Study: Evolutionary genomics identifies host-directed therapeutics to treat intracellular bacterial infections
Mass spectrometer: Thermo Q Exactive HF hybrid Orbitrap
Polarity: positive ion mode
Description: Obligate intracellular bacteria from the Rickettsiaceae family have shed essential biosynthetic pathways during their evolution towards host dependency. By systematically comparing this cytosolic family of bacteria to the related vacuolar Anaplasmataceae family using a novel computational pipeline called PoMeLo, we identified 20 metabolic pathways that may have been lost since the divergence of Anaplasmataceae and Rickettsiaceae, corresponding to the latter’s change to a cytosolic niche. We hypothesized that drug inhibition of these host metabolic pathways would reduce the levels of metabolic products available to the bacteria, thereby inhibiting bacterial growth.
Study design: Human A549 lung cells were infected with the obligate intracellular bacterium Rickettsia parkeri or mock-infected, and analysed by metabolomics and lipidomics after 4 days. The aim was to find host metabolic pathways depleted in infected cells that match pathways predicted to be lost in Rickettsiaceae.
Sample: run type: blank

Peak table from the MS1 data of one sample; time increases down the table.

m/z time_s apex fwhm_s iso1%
739.650 285 1.0e5 12 -
196.152 285 9.7e4 6 -
214.066 285 7.6e4 2 -
114.066 285 7.5e5 7 -
88.076 286 8.3e5 41 -
196.222 286 8.1e4 3 -
114.091 287 8.9e5 5 -
119.126 287 7.1e5 26 -
116.143 287 6.7e5 28 -
166.086 287 3.3e5 10 12
113.071 287 3.0e5 8 -
196.180 287 2.5e5 9 -
480.272 287 2.2e5 7 32
180.102 287 1.3e5 37 -
81.045 287 9.0e4 27 -
211.169 287 7.6e4 11 -
327.078 287 6.5e4 39 -
203.139 287 9.5e4 4 -
354.932 287 7.6e4 10 -
399.358 288 1.9e5 3 22
114.066 288 1.0e6 3 -
196.156 288 1.6e5 8 -
137.998 288 7.2e4 27 -
197.168 290 1.4e5 13 -
196.184 290 9.5e4 11 -
165.087 290 7.8e4 10 -
143.082 290 7.4e4 21 -
96.972 290 6.6e4 28 -
214.099 290 4.3e5 10 -
214.109 290 1.6e5 12 -
84.081 290 1.1e6 7 -
183.140 290 7.0e4 7 -
114.066 291 1.0e6 4 -
704.578 291 1.5e5 14 31
196.153 291 1.3e5 5 -
214.035 291 1.1e5 5 -
80.049 291 8.5e5 2 -
92.037 291 6.3e5 87 8
264.073 291 1.4e5 39 -
182.137 292 4.6e5 15 -
650.438 292 1.2e5 3 -
114.066 292 1.1e6 3 -
114.091 292 8.8e5 70 -
109.076 292 9.0e4 9 -
116.079 293 1.3e5 8 -
150.107 293 9.1e4 4 -
105.954 293 5.2e5 3 -
184.986 293 2.5e5 65 -
233.163 293 1.6e5 6 -
186.981 293 1.0e5 17 -
190.979 293 9.1e4 3 -
311.185 293 7.0e4 15 -
80.049 293 9.0e5 6 -
139.067 293 1.6e5 8 -
139.123 293 7.5e4 5 -
371.327 294 6.0e5 3 23
118.082 294 2.5e5 9 -
636.423 294 1.6e5 4 41
175.138 294 1.4e5 5 -
136.022 294 1.3e5 147 -
85.084 294 9.8e4 33 -
364.142 294 9.3e4 34 -
184.144 294 7.7e4 9 -
155.107 294 6.3e4 18 -
703.575 294 3.4e5 12 -
315.264 294 2.9e5 5 17
214.070 294 1.2e5 10 -
110.060 294 9.5e4 11 -
196.186 295 9.2e4 6 -
114.066 295 8.2e5 8 9
103.131 295 4.0e5 38 -
126.066 295 3.3e5 10 -
196.180 295 2.8e5 12 -
276.119 295 1.4e5 21 -
87.055 295 1.2e5 51 -
139.988 295 1.1e5 14 -
296.044 295 1.0e5 4 -
73.065 295 9.1e4 16 -
98.096 295 8.5e4 24 -
256.263 295 7.0e4 4 -
125.107 295 3.9e5 28 10
112.051 295 3.5e5 44 -
95.086 295 3.0e5 61 -
116.082 295 1.7e5 18 -
178.107 295 1.4e5 66 -
137.046 295 1.1e5 7 -
63.100 295 9.6e4 7 -
157.061 295 7.5e4 26 -
189.087 295 7.1e4 24 -
112.076 296 7.8e4 15 -
142.996 296 7.7e4 16 -
442.991 297 7.0e4 4 -
134.120 297 6.5e4 2 -
128.143 297 6.5e4 21 -
60.064 297 6.1e5 2 -
214.034 297 1.5e5 2 -
142.004 297 1.2e5 51 -
196.183 297 9.4e4 3 -
101.096 297 9.0e4 32 -
214.101 298 5.0e5 27 -
105.045 298 7.0e4 8 -
268.104 298 1.1e5 10 -
149.117 298 6.9e4 15 -
179.107 298 6.4e4 20 -
574.349 298 7.5e4 3 -
214.080 299 4.5e5 53 -
89.115 299 8.5e4 28 -
103.131 299 4.3e5 8 -
572.334 299 1.6e5 3 31
102.066 299 1.2e5 5 -
196.118 299 9.8e4 12 -
173.092 299 9.0e4 15 -
196.161 300 2.6e5 2 -
550.350 300 6.0e5 3 25
214.070 300 1.5e5 11 -
214.112 300 1.0e5 10 -
369.311 300 9.3e4 11 -
196.152 300 8.9e4 7 -
90.091 300 7.7e4 9 -
203.139 300 7.6e4 6 -
99.092 301 2.2e5 5 -
116.082 301 1.8e5 10 -
240.232 301 1.7e5 3 -
196.156 301 1.4e5 12 -
548.335 301 1.1e5 3 -
134.117 301 1.1e6 6 8
111.092 301 1.2e5 45 -
266.105 301 8.8e4 40 -
214.030 302 1.5e5 7 -
83.086 302 9.2e4 6 -
119.069 302 4.6e5 153 -
214.105 302 2.1e5 69 -
95.049 302 1.6e5 35 -
524.335 303 1.5e5 4 -
215.139 303 9.3e4 8 -
107.070 303 1.8e5 226 -
128.082 303 1.2e5 5 -
522.319 304 3.7e5 4 34
73.076 304 1.3e5 7 -
133.113 304 7.2e4 4 -
179.128 304 6.7e4 5 -
166.072 304 6.6e4 29 -
64.016 305 2.3e5 42 -
130.123 305 1.3e5 7 -
170.154 305 7.1e4 19 -
196.183 305 9.1e4 13 -
105.045 305 6.4e4 6 -
103.131 306 3.9e5 14 -
60.064 306 7.7e5 3 -
87.080 306 1.8e5 35 -
214.146 306 1.5e5 11 -
172.170 306 8.5e4 23 -
496.303 306 7.8e4 2 -
125.986 306 6.3e4 43 -
139.050 307 1.1e5 43 -
109.101 307 6.4e4 26 -
139.087 307 6.3e4 22 -
125.082 308 1.2e5 27 -
71.086 308 8.5e4 33 -
86.096 308 9.3e5 21 -
93.074 308 4.2e5 71 -
345.275 308 1.4e5 5 -
159.129 308 7.8e4 5 -
277.965 308 7.2e4 21 -
248.124 308 7.2e4 34 -
529.399 309 7.3e5 5 31
114.128 309 5.6e5 36 10
84.064 309 1.5e5 41 -
127.087 309 8.1e4 12 -
114.161 309 7.9e4 7 -
226.191 309 6.8e4 22 -
528.393 309 6.5e4 3 -
196.180 309 2.3e5 23 -
199.169 309 7.2e4 60 -
199.975 309 6.9e4 7 -
132.077 310 1.7e5 38 -
112.157 310 1.6e5 5 -
522.355 310 9.4e4 3 -
738.647 310 3.4e5 3 58
108.129 310 1.3e5 7 -
95.060 310 9.1e4 11 -
214.066 310 6.8e4 10 -
133.136 311 3.9e5 3 -
214.033 311 1.7e5 15 -
214.112 311 1.0e5 2 -
556.303 311 9.9e4 3 -
171.076 311 8.6e4 32 -
532.304 311 5.2e5 3 24
90.055 311 4.6e5 60 -
110.145 311 6.6e4 6 -
315.264 312 2.7e5 3 -
97.076 312 1.5e5 42 -
146.118 312 7.5e4 36 -
196.155 312 1.3e5 3 -
554.288 313 3.1e5 3 27
552.270 313 1.1e5 3 47
302.196 313 8.8e4 5 -
703.575 313 7.2e5 3 42
216.095 313 3.1e5 204 -
117.066 313 1.0e5 13 -
